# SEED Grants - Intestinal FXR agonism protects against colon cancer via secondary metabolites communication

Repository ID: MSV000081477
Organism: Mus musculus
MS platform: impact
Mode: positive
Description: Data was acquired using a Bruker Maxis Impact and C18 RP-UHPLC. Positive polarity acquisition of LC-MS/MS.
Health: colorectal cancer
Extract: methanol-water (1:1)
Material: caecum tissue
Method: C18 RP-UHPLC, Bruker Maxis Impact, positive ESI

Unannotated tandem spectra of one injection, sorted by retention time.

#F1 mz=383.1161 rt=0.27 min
```
82.950=6
96.919=4
134.018=4
135.002=100
136.047=5
150.977=9
154.969=11
160.035=3
164.931=17
174.993=3
180.903=9
182.901=3
191.041=7
192.960=3
203.052=97
204.056=5
204.917=4
206.888=3
212.974=3
214.006=7
218.960=7
219.082=5
221.066=6
234.979=4
238.858=3
255.039=3
275.974=3
279.081=3
```

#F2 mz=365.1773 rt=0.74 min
```
98.989=7
110.073=6
130.068=7
145.097=8
149.011=7
152.085=8
162.071=6
164.071=6
170.067=5
172.946=7
186.082=6
188.071=21
191.106=5
199.106=8
202.082=6
205.096=5
210.055=6
229.082=8
244.167=7
259.107=5
264.154=5
265.134=7
270.919=6
303.141=6
304.163=6
305.149=8
365.179=100
```

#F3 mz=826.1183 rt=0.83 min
```
146.058=3
188.070=31
189.072=3
205.097=7
622.029=100
623.034=11
```

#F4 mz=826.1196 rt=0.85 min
```
188.070=36
189.073=3
205.096=7
540.004=3
622.028=100
623.032=13
624.037=2
```

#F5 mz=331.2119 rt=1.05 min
```
95.086=7
105.033=33
106.038=10
120.080=5
132.101=6
141.143=9
149.058=100
149.098=6
150.060=8
157.062=7
166.985=5
180.071=6
185.088=6
186.869=8
188.001=6
193.994=7
195.153=6
198.047=6
203.086=6
213.888=6
218.092=5
219.014=6
227.158=5
228.106=6
260.054=6
329.189=19
329.278=6
```

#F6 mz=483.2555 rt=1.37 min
```
110.072=13
120.057=5
136.082=8
166.062=5
171.063=5
177.047=4
180.078=10
192.988=4
209.070=6
209.139=4
210.136=6
216.862=4
218.052=5
221.107=4
225.097=14
226.099=5
231.163=5
235.083=14
236.068=6
253.092=100
254.100=14
265.127=4
304.973=4
334.160=4
352.161=12
403.926=4
426.111=4
465.245=6
```

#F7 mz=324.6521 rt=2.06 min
```
83.066=6
93.046=5
94.065=5
107.054=4
110.072=100
119.048=7
123.055=4
124.036=5
136.080=8
137.080=10
153.062=4
166.063=10
174.089=7
180.069=5
181.107=6
184.085=5
193.071=8
219.008=5
228.112=40
229.119=7
253.087=8
273.131=14
284.100=10
288.051=4
299.112=13
301.129=18
301.181=5
303.130=7
```

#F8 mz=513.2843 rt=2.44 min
```
129.101=54
138.089=12
155.115=11
181.097=15
182.127=58
183.112=100
183.150=44
199.070=10
200.138=72
208.109=13
210.121=25
211.108=21
211.143=31
212.142=10
217.083=31
226.156=37
228.133=32
235.093=16
243.132=17
310.174=8
336.208=8
338.181=27
339.168=10
340.186=32
367.223=9
445.229=36
446.242=13
504.284=11
```

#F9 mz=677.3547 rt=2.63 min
```
129.064=16
129.104=25
155.082=16
166.051=15
183.076=33
183.149=21
200.102=100
201.104=22
211.104=16
211.140=28
217.084=26
226.155=63
240.097=20
241.081=20
258.106=28
329.144=35
336.203=15
339.162=16
340.182=21
445.228=74
446.237=17
457.203=23
556.270=31
565.345=15
573.321=19
670.376=64
671.381=35
677.355=15
```

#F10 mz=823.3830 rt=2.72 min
```
171.116=6
173.128=27
186.077=5
201.119=23
208.111=5
210.096=6
218.153=7
223.108=10
251.100=6
305.018=6
311.120=21
312.123=11
329.182=13
348.157=7
495.206=100
496.213=38
512.246=8
571.142=7
583.993=5
605.256=8
606.254=6
623.261=8
631.322=8
669.961=6
676.328=12
677.344=6
696.941=7
823.380=10
```

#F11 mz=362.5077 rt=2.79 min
```
83.063=6
104.053=11
105.035=10
110.071=100
112.085=9
113.073=8
136.075=14
140.082=8
143.118=25
156.077=32
157.061=9
180.074=8
181.045=7
182.094=13
185.127=10
201.131=6
207.112=12
213.137=9
234.130=10
236.062=7
241.124=6
252.143=7
253.091=15
277.139=24
299.129=7
322.112=13
333.175=7
336.162=7
```

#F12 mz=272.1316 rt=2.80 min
```
84.044=7
95.062=11
110.071=100
111.076=7
112.076=8
122.070=34
123.074=7
150.934=8
151.078=7
155.090=11
166.109=9
167.093=42
171.118=7
178.053=10
183.111=8
189.077=15
192.078=7
195.086=12
197.130=9
198.074=7
204.086=7
222.041=7
223.078=14
230.158=7
241.117=8
252.118=10
253.105=9
255.171=8
```
